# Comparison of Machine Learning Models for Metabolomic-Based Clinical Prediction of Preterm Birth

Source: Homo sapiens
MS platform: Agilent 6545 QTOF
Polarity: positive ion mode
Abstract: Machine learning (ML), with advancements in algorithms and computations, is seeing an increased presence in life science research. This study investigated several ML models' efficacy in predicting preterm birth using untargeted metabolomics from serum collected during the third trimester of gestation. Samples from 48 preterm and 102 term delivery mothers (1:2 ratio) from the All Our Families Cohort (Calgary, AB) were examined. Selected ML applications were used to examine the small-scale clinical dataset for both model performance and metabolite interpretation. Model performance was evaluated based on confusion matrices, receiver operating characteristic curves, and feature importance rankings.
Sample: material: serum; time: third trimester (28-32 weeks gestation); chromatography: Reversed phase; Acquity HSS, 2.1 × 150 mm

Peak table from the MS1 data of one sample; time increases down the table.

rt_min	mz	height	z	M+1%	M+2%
7.28	145.122	6.3e2	-	-	-
7.28	345.223	3.8e3	-	-	-
7.28	131.001	3.6e3	-	-	-
7.28	170.083	1.4e3	-	-	-
7.28	543.323	1.1e3	2	56	-
7.28	342.151	1.0e3	-	-	-
7.28	230.143	9.7e2	-	-	-
7.28	565.345	7.8e2	-	-	-
7.28	255.117	6.6e2	-	-	-
7.28	325.161	6.3e2	-	-	-
7.29	397.182	1.2e3	-	-	-
7.29	208.169	7.2e2	-	-	-
7.29	326.120	7.1e2	-	-	-
7.30	386.252	9.5e2	-	-	-
7.30	418.234	8.4e2	2	43	-
7.31	462.261	7.3e2	-	-	-
7.31	265.176	1.8e3	1	19	-
7.31	295.070	1.5e3	-	-	-
7.31	251.161	7.4e2	-	-	-
7.32	440.247	7.8e2	2	53	-
7.33	410.288	8.0e2	-	-	-
7.33	81.520	6.7e2	-	-	-
7.33	506.287	6.4e2	-	-	-
7.33	247.130	2.2e3	1	19	-
7.34	433.275	3.9e3	1	18	-
7.34	346.226	6.4e2	-	-	-
7.34	158.962	3.2e3	-	-	-
7.35	423.197	1.6e3	-	-	-
7.35	61.007	6.5e2	-	-	-
7.36	101.950	1.2e3	-	-	-
7.36	329.194	1.0e3	-	-	-
7.36	477.301	2.4e3	-	-	-
7.36	163.075	1.8e3	-	-	-
7.36	193.120	1.7e3	-	-	-
7.37	90.507	2.5e3	-	-	-
7.37	239.127	1.9e3	-	-	-
7.37	142.976	9.6e2	-	-	-
7.37	337.197	7.9e2	-	-	-
7.37	355.210	2.3e3	1	21	-
7.37	271.049	1.4e3	-	-	-
7.37	91.505	1.0e3	-	-	-
7.37	169.054	9.5e2	-	-	-
7.38	390.249	2.3e3	1	19	-
7.38	311.182	2.3e3	-	-	-
7.38	391.207	1.8e3	1	21	-
7.38	210.080	1.0e3	-	-	-
7.38	206.088	1.0e3	-	-	-
7.38	216.097	1.0e3	-	-	-
7.38	159.554	7.8e2	-	-	-
7.38	369.150	6.4e2	-	-	-
7.39	125.986	2.4e3	-	-	-
7.39	355.143	9.0e2	-	-	-
7.39	199.180	7.9e2	-	-	-
7.39	365.193	7.9e2	-	-	-
7.39	337.161	2.8e3	1	17	-
7.39	296.255	9.9e2	-	-	-
7.39	243.054	9.6e2	-	-	-
7.40	87.044	7.7e2	-	-	-
7.40	158.153	7.1e2	-	-	-
7.40	205.143	7.6e2	-	-	-
7.41	402.169	7.6e2	-	-	-
7.41	332.182	3.7e3	1	19	-
7.42	150.071	2.9e3	-	-	-
7.42	367.171	2.1e3	1	21	-
7.42	563.244	1.6e3	1	29	-
7.42	230.247	8.8e2	-	-	-
7.42	315.164	8.5e2	-	-	-
7.42	309.127	3.0e3	1	15	-
7.42	263.123	2.6e3	-	-	-
7.42	57.069	1.6e3	-	-	-
7.42	321.104	1.4e3	-	-	-
7.42	397.182	1.3e3	-	-	-
7.42	489.301	7.5e2	-	-	-
7.42	399.185	7.0e2	2	44	-
7.42	307.102	6.1e2	-	-	-
7.43	482.738	1.2e3	-	-	-
7.43	357.192	9.6e2	2	57	-
7.43	511.232	9.1e2	-	-	-
7.43	364.117	8.3e2	-	-	-
7.43	533.327	8.2e2	-	-	-
7.43	374.166	7.3e2	-	-	-
7.43	621.379	6.3e2	1	42	-
7.44	188.000	2.6e3	-	-	-
7.44	183.069	1.6e3	-	-	-
7.44	243.941	1.0e3	-	-	-
7.44	577.353	8.5e2	-	-	-
7.44	401.219	6.8e2	1	40	-
7.44	574.172	6.5e2	-	-	-
7.44	359.182	6.1e2	-	-	-
7.44	481.273	4.0e3	1	19	-
7.44	230.143	3.2e3	2	33	-
7.44	388.087	2.2e3	1	17	-
7.44	248.117	2.2e3	2	27	-
7.44	365.124	1.3e3	-	-	-
7.44	257.106	1.2e3	-	-	-
7.44	223.048	1.0e3	-	-	-
7.44	145.122	8.3e2	-	-	-
7.44	191.996	8.0e2	-	-	-
7.44	445.275	7.5e2	-	-	-
7.44	525.254	6.9e2	-	-	-
7.44	231.143	6.8e2	-	-	-
7.44	623.229	6.2e2	-	-	-
7.45	247.119	4.5e3	2	38	-
7.45	349.204	4.3e3	2	33	-
7.45	240.129	2.7e3	2	24	-
7.45	107.967	2.7e3	-	-	-
7.45	355.194	2.5e3	2	33	-
7.45	190.001	2.0e3	-	-	-
7.45	475.256	1.6e3	-	-	-
7.45	512.202	1.5e3	1	21	-
7.45	405.077	1.4e3	-	-	-
7.45	456.283	1.4e3	2	49	-
7.45	369.188	1.2e3	-	-	-
7.45	373.663	1.1e3	-	-	-
7.45	376.183	7.8e2	-	-	-
7.45	367.125	6.3e2	-	-	-
7.45	665.406	6.0e2	-	-	-
7.45	371.097	2.9e3	-	-	-
7.45	356.194	1.6e3	2	50	-
7.45	319.082	1.4e3	-	-	-
7.45	366.181	1.1e3	2	46	-
7.45	453.207	1.0e3	-	-	-
7.45	488.225	9.7e2	1	33	-
7.45	606.238	8.6e2	-	-	-
7.45	589.248	6.2e2	-	-	-
7.46	304.114	2.9e3	1	22	-
7.46	276.156	2.3e3	-	-	-
7.46	109.101	1.4e3	-	-	-
7.46	325.092	1.2e3	-	-	-
7.46	321.083	1.0e3	-	-	-
7.46	377.191	6.3e2	-	-	-
7.46	483.242	6.6e2	-	-	-
7.46	287.131	6.2e2	-	-	-
7.47	469.238	7.9e2	-	-	-
7.47	353.190	7.4e2	-	-	-
7.47	361.197	6.8e2	-	-	-
7.47	170.083	2.0e3	-	-	-
7.47	343.207	1.1e3	1	27	-
7.47	313.096	9.2e2	-	-	-
7.48	245.115	2.0e3	-	-	-
7.48	349.157	1.8e3	-	-	-
7.48	409.182	1.2e3	-	-	-
7.48	112.990	6.6e2	-	-	-
7.49	290.268	1.5e3	-	-	-
7.49	387.233	1.1e3	-	-	-
7.49	292.189	7.3e2	-	-	-
7.49	289.140	4.3e3	1	12	-
7.49	369.223	3.1e3	1	14	-
7.49	392.728	1.2e3	2	57	-
7.49	151.566	7.0e2	-	-	-
7.49	185.153	6.9e2	-	-	-
7.49	385.182	6.7e2	-	-	-
7.50	172.028	2.2e3	-	-	-
7.50	310.200	1.2e3	-	-	-
7.50	299.181	6.1e2	-	-	-
7.50	313.197	1.5e3	-	-	-
7.50	293.135	1.2e3	-	-	-
7.50	129.057	6.8e2	-	-	-
7.51	318.075	1.4e3	-	-	-
7.51	303.155	1.1e3	-	-	-
7.51	359.202	1.1e3	-	-	-
7.51	235.130	1.0e3	-	-	-
7.51	259.129	7.7e2	-	-	-
7.51	211.169	6.1e2	-	-	-
7.51	365.156	1.1e3	-	-	-
7.51	315.177	1.0e3	-	-	-
7.51	431.259	7.3e2	-	-	-
7.52	251.125	2.8e3	1	16	-
7.52	163.112	1.5e3	-	-	-
7.52	311.146	1.4e3	-	-	-
7.52	175.080	9.7e2	-	-	-
7.52	263.161	2.6e3	-	-	-
7.52	293.171	1.4e3	-	-	-
7.53	211.130	1.7e3	-	-	-
7.53	247.128	1.1e3	-	-	-
7.53	288.289	9.2e2	-	-	-
7.53	295.186	7.5e2	-	-	-
7.54	233.105	1.6e3	-	-	-
7.54	403.228	1.2e3	-	-	-
7.54	261.145	7.6e2	-	-	-
7.55	277.140	2.4e3	1	15	-
7.55	295.150	8.5e2	-	-	-
7.55	528.819	1.0e3	-	-	-
7.56	484.291	2.7e3	2	57	-
7.56	572.344	1.3e3	2	64	-
7.56	288.252	7.2e2	-	-	-
7.56	451.287	7.1e2	2	58	-
7.56	272.257	6.6e2	-	-	-
7.56	244.262	1.5e3	-	-	-
7.56	309.144	1.1e3	-	-	-
7.56	594.357	9.7e2	2	62	-
7.57	528.318	2.2e3	-	-	-
7.57	462.780	1.4e3	2	35	-
7.57	374.226	1.4e3	2	39	-
7.57	769.489	9.9e2	-	-	-
7.57	367.210	9.1e2	-	-	-
7.57	506.304	2.4e3	2	57	-
7.57	393.187	1.7e3	1	19	-
7.57	813.516	6.7e2	1	40	-
7.57	429.274	6.5e2	2	63	-
7.58	550.331	1.7e3	2	51	-
7.58	725.463	1.3e3	1	43	-
7.58	469.239	7.7e2	-	-	-
7.58	616.370	6.7e2	2	66	-
7.58	437.787	6.2e2	-	-	-
7.58	462.278	3.3e3	-	-	-
7.58	681.437	1.4e3	1	39	-
7.58	459.800	6.7e2	-	-	-
7.59	440.265	3.1e3	2	41	-
7.59	418.252	2.9e3	2	49	-
7.59	259.093	1.7e3	-	-	-
7.59	447.254	9.3e2	1	41	-
7.59	396.741	8.8e2	-	-	-
7.59	481.814	6.9e2	-	-	-
7.60	637.411	1.2e3	1	36	-
7.60	302.213	2.6e3	1	18	-
7.61	261.107	2.0e3	-	-	-
7.61	139.111	7.6e2	-	-	-
7.61	396.239	2.1e3	-	-	-
7.61	199.132	1.3e3	-	-	-
7.61	405.250	6.5e2	-	-	-
7.62	89.507	1.9e3	-	-	-
7.62	148.562	1.5e3	-	-	-
7.62	255.090	7.3e2	-	-	-
7.62	593.385	7.3e2	-	-	-
7.63	397.181	1.3e3	-	-	-
7.63	301.139	1.2e3	-	-	-
7.63	289.176	9.0e2	-	-	-
7.65	339.176	9.8e2	-	-	-
7.65	281.135	8.3e2	-	-	-
7.66	409.218	3.2e3	1	18	-
7.66	335.182	2.2e3	1	24	-
7.66	132.003	1.7e3	-	-	-
7.66	172.169	8.6e2	-	-	-
7.66	367.171	9.3e2	-	-	-
7.67	286.143	1.6e3	1	22	-
7.67	249.109	7.9e2	-	-	-
7.67	491.281	7.2e2	-	-	-
7.68	61.007	7.5e2	-	-	-
7.68	469.268	7.1e2	2	49	-
7.68	98.096	2.1e3	-	-	-
7.68	182.575	6.0e2	-	-	-
7.69	285.168	1.7e3	-	-	-
7.69	277.140	1.6e3	-	-	-
7.69	535.307	6.1e2	2	51	-
7.70	307.150	3.6e3	1	15	-
7.70	267.157	1.1e3	-	-	-
7.70	203.104	1.7e3	-	-	-
7.70	315.215	9.6e2	-	-	-
7.70	425.242	6.4e2	2	53	-
7.71	289.141	1.4e3	-	-	-
7.71	206.117	9.7e2	-	-	-
7.71	181.122	9.3e2	-	-	-
7.72	268.188	1.6e3	-	-	-
7.72	411.197	1.0e3	-	-	-
7.72	288.645	9.1e2	-	-	-
7.72	343.294	7.3e2	-	-	-
7.72	279.156	1.9e3	1	18	-
7.72	395.202	8.6e2	-	-	-
7.73	285.257	4.7e3	1	22	-
7.73	228.195	4.2e3	1	15	-
7.73	231.062	1.2e3	-	-	-
7.73	519.291	1.2e3	1	28	-
7.73	253.140	9.2e2	-	-	-
7.73	541.273	6.3e2	-	-	-
7.74	259.093	4.5e3	1	15	-
7.74	471.218	6.4e2	-	-	-
7.74	327.147	6.6e2	-	-	-
7.75	289.200	4.6e3	1	12	-
7.75	423.197	2.5e3	1	19	-
7.75	297.130	9.7e2	-	-	-
7.76	271.190	4.2e3	1	17	-
7.76	184.591	1.8e3	2	27	-
7.76	208.134	1.5e3	-	-	-
7.76	333.164	1.4e3	-	-	-
7.76	164.077	1.0e3	-	-	-
7.78	180.102	6.1e2	-	-	-
7.78	302.267	2.2e3	1	23	-
7.78	68.993	1.4e3	-	-	-
7.79	363.213	8.3e2	-	-	-
7.79	441.208	6.0e2	-	-	-
7.80	255.167	1.3e3	-	-	-
7.81	263.161	1.6e3	-	-	-
7.81	301.074	6.4e2	-	-	-
7.82	242.283	1.3e3	-	-	-
7.82	283.151	1.2e3	-	-	-
7.83	172.170	1.4e3	-	-	-
7.83	313.161	1.0e3	-	-	-
7.83	147.030	7.9e2	-	-	-
7.84	405.186	1.3e3	-	-	-
7.84	281.171	1.0e3	-	-	-
7.86	128.951	1.7e3	-	-	-
7.86	180.136	2.4e3	1	13	-
7.86	250.114	2.0e3	2	27	-
7.86	461.271	1.6e3	-	-	-
7.86	417.244	7.2e2	2	42	-
7.87	253.176	3.2e3	1	12	-
7.87	251.124	1.8e3	1	17	-
7.87	443.262	1.3e3	1	28	-
7.87	369.226	8.2e2	-	-	-
7.87	439.257	6.5e2	-	-	-
7.87	393.187	1.3e3	1	25	-
7.87	247.166	1.1e3	-	-	-
7.88	304.283	3.7e3	1	16	-
7.88	257.174	1.0e3	-	-	-
7.88	389.218	9.1e2	-	-	-
7.88	200.164	7.7e2	-	-	-
7.88	214.086	1.3e3	-	-	-
7.88	601.364	1.2e3	2	63	-
7.88	579.853	9.0e2	-	-	-
7.88	667.418	7.6e2	-	-	-
7.89	381.186	9.4e2	-	-	-
7.89	293.135	7.6e2	-	-	-
7.89	377.191	7.2e2	-	-	-
7.89	557.338	1.8e3	2	65	-
7.89	623.389	1.5e3	-	-	-
7.89	645.390	7.1e2	-	-	-
7.90	535.339	3.7e3	1	21	-
7.90	209.114	8.9e2	-	-	-
7.91	579.364	2.5e3	1	23	-
7.92	359.239	3.0e3	-	-	-
7.92	535.827	1.2e3	-	-	-
7.93	513.312	2.4e3	-	-	-
7.93	442.335	6.2e2	-	-	-
7.93	322.200	1.3e3	-	-	-
7.94	295.150	1.5e3	-	-	-
7.94	480.307	6.1e2	-	-	-
7.95	315.213	1.8e3	1	18	-
7.95	491.801	1.3e3	-	-	-
7.95	633.253	9.3e2	-	-	-
7.95	302.999	2.5e3	-	-	-
7.95	150.016	2.5e3	-	-	-
7.95	513.814	1.4e3	-	-	-
7.95	447.775	1.0e3	-	-	-
7.95	175.024	1.0e3	-	-	-
7.95	259.533	6.7e2	-	-	-
7.95	488.821	6.1e2	-	-	-
7.96	219.047	2.9e3	1	13	-
7.96	179.014	2.5e3	2	27	-
7.96	347.040	2.2e3	2	49	-
7.96	129.001	1.3e3	-	-	-
7.96	150.513	1.2e3	-	-	-
7.96	459.067	1.1e3	1	29	-
7.96	158.519	1.0e3	-	-	-
7.96	328.151	9.8e2	-	-	-
7.96	339.176	8.3e2	-	-	-
7.96	236.073	7.5e2	-	-	-
7.96	319.989	7.0e2	-	-	-
7.96	375.212	6.0e2	-	-	-
7.97	238.020	4.2e3	2	33	-
7.97	413.135	4.0e3	1	18	-
7.97	178.013	2.1e3	-	-	-
7.97	180.963	1.7e3	-	-	-
7.97	180.011	9.3e2	-	-	-
7.97	171.026	8.9e2	-	-	-
7.97	125.005	7.2e2	-	-	-
7.97	469.286	2.6e3	2	45	-
7.97	235.130	1.1e3	-	-	-
7.97	162.038	9.4e2	2	36	-
7.97	489.171	8.2e2	-	-	-
7.97	249.109	7.4e2	-	-	-
7.98	289.176	6.1e2	-	-	-
7.99	385.221	2.8e3	1	18	-
7.99	212.087	1.1e3	-	-	-
7.99	367.211	1.8e3	1	24	-
7.99	250.060	1.0e3	-	-	-
8.00	425.260	1.9e3	-	-	-
8.00	301.251	6.1e2	-	-	-
8.01	286.273	2.8e3	1	17	-
8.01	172.169	2.3e3	1	10	-
8.01	405.186	7.0e2	-	-	-
8.02	439.228	8.0e2	-	-	-
8.02	425.761	7.9e2	-	-	-
8.02	294.203	6.5e2	-	-	-
8.02	205.120	1.0e3	-	-	-
8.03	255.158	1.6e3	-	-	-
8.04	403.749	6.2e2	-	-	-
8.05	265.104	1.1e3	-	-	-
8.05	498.288	6.1e2	-	-	-
8.06	225.148	6.4e2	-	-	-
8.07	247.129	1.3e3	-	-	-
8.07	381.233	6.7e2	2	50	-
8.07	84.960	1.5e3	-	-	-
8.08	223.130	6.6e2	-	-	-
8.08	249.145	1.7e3	-	-	-
8.08	323.181	6.2e2	-	-	-
8.09	81.520	7.4e2	-	-	-
8.09	289.140	2.5e3	1	15	-
8.09	332.182	1.1e3	-	-	-
8.09	261.109	6.5e2	-	-	-
8.10	209.153	7.3e2	-	-	-
8.10	505.296	6.1e2	-	-	-
8.11	307.187	2.5e3	1	19	-
8.11	325.161	1.1e3	-	-	-
8.11	353.192	2.7e3	1	17	-
8.11	178.123	9.8e2	-	-	-
8.11	349.161	8.5e2	-	-	-
8.12	101.950	1.4e3	-	-	-
8.12	417.244	1.1e3	-	-	-
8.13	385.221	1.6e3	1	20	-
